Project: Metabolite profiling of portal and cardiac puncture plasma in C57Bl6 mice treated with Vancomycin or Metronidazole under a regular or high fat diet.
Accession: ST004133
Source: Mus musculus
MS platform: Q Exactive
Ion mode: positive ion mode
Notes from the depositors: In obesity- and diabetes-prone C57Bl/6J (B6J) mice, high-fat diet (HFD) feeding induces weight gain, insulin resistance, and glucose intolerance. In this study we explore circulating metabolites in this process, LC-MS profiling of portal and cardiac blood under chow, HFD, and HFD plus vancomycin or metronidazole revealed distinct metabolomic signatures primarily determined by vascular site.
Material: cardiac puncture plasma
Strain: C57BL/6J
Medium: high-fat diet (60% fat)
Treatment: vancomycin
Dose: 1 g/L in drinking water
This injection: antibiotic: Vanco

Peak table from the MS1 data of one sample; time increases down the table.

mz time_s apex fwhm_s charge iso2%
369.185 180 1.8e5 20 - -
74.096 180 6.1e5 7 - -
179.127 180 4.0e5 19 - -
76.272 180 4.0e5 6 - -
114.037 181 8.6e5 3 - -
81.033 181 3.5e5 20 - -
144.981 182 2.7e5 1 - -
91.021 182 2.1e5 11 - -
146.979 182 1.8e5 1 - -
111.055 183 5.1e5 2 - -
171.050 183 2.9e5 17 - -
154.060 183 2.5e5 19 - -
709.066 183 2.4e5 52 - -
347.121 184 1.5e6 19 1 -
713.060 184 5.3e5 52 - -
133.049 184 4.6e5 21 - -
97.039 184 3.3e5 14 - -
114.037 184 8.9e5 5 1 -
160.132 184 2.0e5 17 - -
76.272 184 4.4e5 1 - -
143.044 186 2.3e5 16 - -
128.045 186 5.1e5 11 - -
76.272 186 4.3e5 1 - -
208.096 186 2.6e5 13 - -
115.038 186 2.5e5 21 - -
86.096 187 3.9e5 18 - -
74.096 188 6.1e5 4 - -
131.117 188 5.5e5 10 - -
286.210 190 2.3e6 19 1 -
76.271 190 3.6e5 3 - -
194.047 190 2.5e5 11 - -
111.055 190 1.4e6 9 - -
269.184 190 1.3e6 19 - -
251.101 190 8.0e5 13 1 -
212.163 190 7.7e5 18 1 -
131.117 190 5.9e5 9 - -
76.271 190 5.0e5 10 - -
203.076 191 6.1e5 17 - -
668.453 191 3.6e5 23 - -
144.065 191 1.8e5 11 - -
331.268 191 2.5e5 16 - -
113.036 191 2.2e5 1 - -
128.045 192 4.7e5 5 - -
270.187 192 1.9e5 19 - -
223.152 193 6.6e5 20 - -
731.521 193 4.7e5 12 1 -
708.445 193 3.6e5 10 1 -
76.384 193 2.2e5 24 - -
291.168 194 1.6e6 17 1 2
76.272 194 6.4e5 10 - -
124.086 196 7.6e5 1 - -
144.981 198 9.7e5 1 - -
146.979 198 4.6e5 1 - -
146.080 198 7.1e5 19 1 -
74.351 198 2.8e5 3 - -
658.201 200 1.8e5 10 1 -
632.166 200 2.4e6 12 - -
619.158 201 3.1e5 9 1 13
74.351 201 3.5e5 1 - -
649.168 201 2.3e5 8 - -
633.170 201 1.0e6 12 1 -
653.152 201 6.7e5 11 - -
685.168 202 1.0e6 14 - -
684.137 202 6.5e5 9 1 30
611.245 202 4.3e5 8 1 -
687.166 202 3.8e5 14 - -
665.164 202 3.8e5 8 - -
125.090 202 2.7e5 13 - -
678.169 202 1.8e5 10 1 -
654.126 202 4.0e5 10 1 -
648.160 202 2.0e5 10 - -
614.176 202 9.4e5 10 1 -
667.179 202 7.6e5 11 - -
700.132 202 6.2e5 8 1 -
654.147 202 5.3e5 11 1 -
631.157 202 4.9e5 13 - -
74.351 202 4.5e5 5 - -
74.350 202 2.5e5 2 - -
716.125 202 1.8e5 6 1 -
652.148 202 1.8e6 11 - -
682.120 202 1.8e5 20 - -
199.143 203 9.4e5 16 - -
670.140 203 5.2e5 13 - -
657.198 203 4.4e5 10 - -
702.129 203 2.0e5 7 - -
686.171 203 3.9e5 15 - -
774.213 203 6.0e5 9 - -
668.181 204 2.6e5 10 - -
775.216 205 2.8e5 9 - -
86.059 205 2.5e5 19 - -
668.142 205 1.7e6 13 - -
114.091 205 4.5e5 27 - -
74.060 205 2.6e5 13 - -
165.111 205 4.4e5 18 - -
667.135 206 1.8e6 14 - -
74.350 206 1.9e5 3 - -
697.204 207 3.5e5 16 1 40
79.021 207 3.0e5 9 - -
674.128 207 2.2e5 15 1 -
651.138 208 2.9e5 16 - -
669.131 208 4.1e5 12 - -
666.126 209 5.3e5 11 - -
115.049 209 2.3e5 2 - -
702.103 210 1.9e5 6 - -
703.134 210 5.2e5 8 1 61
650.131 210 4.0e5 7 - -
208.063 210 4.0e5 11 - -
114.054 210 3.4e5 14 - -
132.065 210 2.6e5 14 - -
299.977 212 1.8e5 16 1 -
211.188 216 1.0e6 14 - -
281.194 216 2.2e5 20 - -
157.071 217 2.0e5 14 - -
124.058 217 1.1e6 1 - -
130.049 217 7.6e5 4 - -
116.045 218 2.6e6 14 1 -
181.032 218 6.3e5 11 - -
211.070 218 2.5e5 15 - -
86.096 218 2.3e5 1 - -
199.045 219 3.0e5 15 - -
160.047 219 1.7e5 14 - -
131.056 219 2.8e5 13 - -
121.067 219 2.1e5 12 - -
231.071 220 1.6e6 16 1 -
188.065 220 9.5e5 16 - -
156.039 220 3.0e5 16 - -
251.076 220 3.9e5 16 - -
123.049 220 3.5e5 4 - -
218.137 220 2.9e5 12 - -
134.026 220 1.8e5 11 - -
123.059 221 4.4e5 11 - -
226.142 221 3.2e5 14 - -
306.135 221 2.2e5 14 - -
240.034 222 6.5e5 12 - -
310.145 222 7.4e5 12 - -
208.097 222 3.3e5 10 - -
137.045 222 3.2e5 16 - -
216.122 222 2.4e5 15 - -
312.124 222 2.0e5 12 - -
275.104 222 2.5e5 16 - -
176.037 223 6.2e5 12 - -
726.141 223 3.2e5 10 1 -
124.052 223 4.7e5 10 1 -
111.020 223 1.9e5 37 - -
293.119 224 2.0e5 11 - -
247.091 224 1.2e6 17 - -
123.050 224 4.3e5 4 - -
308.129 224 4.1e5 10 - -
309.149 224 4.0e5 11 - -
330.134 224 2.6e5 12 - -
529.356 224 2.0e5 10 - -
115.050 224 7.5e5 17 1 -
414.118 224 4.5e5 11 - -
238.143 225 2.0e5 10 - -
123.060 225 1.9e5 11 - -
125.059 225 1.9e5 11 - -
157.066 225 1.8e5 8 - -
123.050 225 4.2e5 6 - -
210.113 226 2.1e6 8 1 -
130.049 226 2.0e6 14 - -
193.087 226 1.5e6 8 1 -
209.117 226 5.5e5 9 - -
250.986 226 3.7e5 36 - -
199.107 226 3.7e5 12 - -
158.080 226 3.6e5 10 - -
413.122 226 3.5e5 13 - -
342.116 226 2.3e5 9 - -
307.133 226 2.2e5 10 - -
313.089 226 1.1e6 9 - -
185.127 226 5.7e5 11 1 -
192.090 226 3.6e5 9 - -
314.085 227 2.1e6 10 - -
114.091 227 3.0e5 53 - -
170.080 227 1.8e5 11 - -
154.037 227 2.1e5 13 - -
154.043 228 7.4e5 15 1 -
248.111 228 3.7e5 14 - -
123.050 228 2.9e5 4 - -
209.137 228 8.0e5 15 - -
241.091 228 2.2e5 13 - -
162.075 229 3.3e5 14 - -
123.051 229 2.2e5 2 - -
173.077 229 1.8e5 14 - -
614.479 230 2.0e5 19 - -
90.054 230 1.9e5 12 - -
124.058 231 1.0e6 1 - -
194.066 231 1.8e5 11 - -
132.065 231 2.8e5 11 - -
133.085 232 2.6e5 19 - -
175.086 232 1.4e6 3 - -
230.101 232 8.5e5 12 1 -
168.122 232 8.3e5 15 - -
212.091 232 2.6e5 13 - -
152.099 235 2.5e5 16 - -
86.060 235 2.4e5 9 - -
89.059 236 2.5e5 23 - -
481.278 238 2.9e5 13 - -
498.285 240 1.1e6 13 1 3
480.275 240 9.7e5 12 - -
755.553 240 4.0e5 13 1 -
284.204 240 2.3e5 13 - -
738.527 240 1.8e5 12 1 -
139.049 240 1.3e6 10 - -
146.059 241 9.3e5 8 - -
121.039 241 5.5e5 9 1 -
267.178 241 5.4e5 13 - -
136.061 242 2.1e5 12 - -
133.060 242 2.6e6 1 - -
107.052 243 2.2e5 12 - -
188.066 244 2.7e5 9 - -
415.208 244 2.7e5 1 - -
275.183 244 2.5e5 2 - -
257.172 244 2.4e5 1 - -
273.167 244 2.1e5 4 - -
131.533 244 2.0e5 15 - -
171.101 245 2.0e5 7 - -
183.075 245 2.0e5 11 - -
147.050 245 2.0e5 7 - -
130.049 245 9.5e5 11 - -
115.044 245 1.9e5 3 - -
187.095 245 1.8e5 9 - -
190.106 245 5.3e5 11 - -
658.504 246 2.7e5 8 1 -
231.071 246 3.3e5 8 - -
178.052 246 1.8e5 5 - -
73.039 246 5.7e5 2 - -
72.044 246 3.7e5 2 - -
219.075 246 3.2e5 20 - -
679.121 247 4.2e5 6 - -
342.246 247 2.6e5 10 - -
104.045 247 2.3e5 13 - -
719.155 247 1.7e5 5 - -
155.042 247 2.1e6 7 - -
135.064 247 1.2e6 3 - -
616.171 247 1.2e6 8 1 -
194.047 247 1.0e6 7 - -
188.073 247 7.5e5 18 - -
116.046 247 7.0e5 8 - -
214.179 247 4.6e5 8 1 -
189.061 247 4.1e5 38 - -
72.044 247 3.9e5 6 - -
228.194 247 2.4e5 13 - -
327.137 247 2.2e5 8 - -
128.106 247 2.0e5 7 - -
669.174 248 9.0e5 8 1 32
667.135 248 5.0e5 7 1 30
697.205 248 3.1e5 8 1 -
749.225 248 2.1e5 3 - -
174.956 248 2.0e5 5 - -
717.158 248 4.4e5 5 1 -
232.189 248 2.7e5 7 - -
178.117 248 1.1e6 6 - -
369.348 248 5.0e5 2 1 -
117.054 248 4.1e5 8 - -
265.112 248 1.4e6 5 - -
134.057 248 1.2e6 8 - -
664.156 248 3.8e5 5 1 -
748.222 249 4.2e5 4 - -
203.077 249 3.0e5 7 - -
652.148 249 2.3e5 5 1 -
496.763 249 2.1e5 6 - -
700.130 249 2.1e5 5 - -
644.489 249 1.8e5 9 1 -
133.055 249 1.1e6 7 - -
484.785 249 7.8e5 6 - -
98.023 249 2.7e5 7 - -
128.045 249 2.5e5 9 - -
441.326 249 2.1e5 9 - -
74.096 249 1.2e6 26 - -
133.065 249 1.1e6 7 - -
478.792 249 9.1e5 6 1 -
115.054 249 6.7e5 7 1 5
147.075 249 3.2e5 9 - -
360.066 249 2.2e5 5 - -
473.836 250 2.9e6 11 1 -
480.789 250 2.5e6 6 1 97
162.054 250 3.9e5 11 - -
133.068 250 2.4e5 7 - -
470.347 250 2.4e5 9 - -
498.761 250 2.3e5 5 - -
510.203 250 2.2e5 5 1 -
344.225 250 2.1e5 57 - -
73.039 250 6.3e5 4 - -
133.056 250 9.7e5 5 - -
479.830 250 2.6e6 11 - -
267.057 251 2.1e6 9 1 -
74.096 251 1.2e6 3 - -
115.045 251 5.9e5 6 - -
146.055 251 3.1e5 8 - -
287.108 251 6.0e5 8 - -
480.833 251 2.5e5 11 - -
85.039 251 2.2e5 10 - -
176.091 251 2.0e5 7 - -
144.065 252 5.1e5 12 - -
505.863 252 3.3e5 11 - -
130.158 252 1.0e6 11 - -
146.055 252 2.5e5 3 - -
194.065 253 8.9e5 12 1 -
158.080 253 7.4e5 7 - -
503.865 253 3.5e5 10 - -
211.037 253 2.1e5 9 - -
707.069 253 2.0e5 35 - -
159.028 253 1.3e6 9 1 -
476.838 253 8.2e5 11 - -
113.023 253 2.2e5 7 - -
395.044 253 2.1e5 32 - -
177.038 253 6.2e5 8 - -
310.183 253 2.8e5 7 - -
247.116 253 2.3e5 5 - -
369.349 254 2.0e5 2 - -
133.085 254 2.9e5 11 - -
495.060 254 2.0e5 39 - -
713.060 254 1.8e6 48 - -
446.051 254 1.1e6 45 - -
202.070 254 1.1e6 9 1 -
444.054 254 9.9e5 45 - -
184.059 254 8.8e5 13 - -
717.054 254 8.2e5 45 - -
204.085 254 8.1e5 10 - -
448.048 254 7.8e5 44 - -
499.054 254 7.8e5 37 - -
217.103 254 6.7e5 8 - -
501.051 254 5.8e5 28 - -
285.045 254 5.8e5 33 - -
198.075 254 5.0e5 9 - -
271.090 254 4.4e5 9 - -
391.050 254 4.3e5 42 - -
393.047 254 4.0e5 42 - -
442.056 254 4.0e5 44 - -
164.037 254 3.9e5 7 - -
450.045 254 3.3e5 33 - -
218.064 254 3.1e5 9 - -
503.048 254 2.8e5 32 - -
170.969 254 2.0e5 8 - -
181.036 254 1.8e5 30 - -
180.101 254 1.8e5 7 - -
123.007 254 1.8e5 5 - -
209.054 254 2.2e6 9 1 -
216.085 254 1.9e6 11 1 -
711.063 254 1.6e6 44 1 -
715.057 254 1.5e6 45 - -
709.066 254 8.0e5 47 1 -
497.057 254 6.0e5 41 - -
719.051 254 3.5e5 43 - -
248.093 254 3.5e5 9 1 -
298.094 254 2.4e5 8 - -
95.012 254 2.0e5 8 - -
282.152 255 4.3e5 9 - -
554.053 255 1.7e5 4 - -
212.148 255 4.5e5 10 - -
179.044 256 6.0e5 9 - -
287.042 256 3.8e5 35 - -
374.090 256 2.5e5 8 1 -
264.088 256 2.5e5 10 - -
314.089 256 1.9e5 8 1 -
286.101 256 3.3e5 10 - -
155.044 256 8.3e5 8 - -
166.049 256 5.1e5 9 1 -
250.986 256 2.9e5 17 - -
338.047 257 1.7e6 51 - -
168.065 258 2.6e5 10 - -
130.158 258 1.0e6 2 - -
714.058 258 2.0e5 30 - -
283.048 258 3.8e5 30 - -
242.064 259 1.7e5 11 - -
186.075 260 6.0e5 11 1 -
342.041 260 5.6e5 34 - -
340.044 260 1.4e6 33 - -
286.074 260 1.3e6 9 - -
336.050 260 9.6e5 32 - -
138.054 260 8.4e5 9 1 -
154.060 260 5.9e5 10 - -
177.042 260 5.8e5 31 - -
179.039 260 5.5e5 31 - -
100.075 261 3.0e5 11 - -
552.057 261 2.2e5 30 - -
389.053 261 1.9e5 31 - -
86.096 261 1.9e5 1 - -
222.147 262 1.8e5 6 - -
118.085 262 4.5e5 6 1 -
285.081 264 1.1e6 9 - -
253.163 264 5.0e5 7 1 -
270.189 264 2.2e5 6 - -
150.090 264 2.0e5 4 - -
153.040 264 2.1e6 9 - -
173.066 264 1.9e6 6 - -
369.349 264 2.4e5 2 1 -
130.060 264 7.4e5 7 - -
83.060 264 3.9e5 9 - -
261.088 264 3.3e5 26 - -
302.068 265 5.2e5 6 - -
127.111 265 5.0e5 12 1 -
263.101 265 2.2e5 11 - -
328.230 265 3.1e5 7 1 -
102.127 267 3.5e5 8 - -
386.272 267 2.0e5 10 - -
474.202 268 4.6e5 4 1 5
121.071 268 1.5e6 3 1 -
274.120 268 3.7e5 6 - -
93.036 269 2.6e6 3 1 4
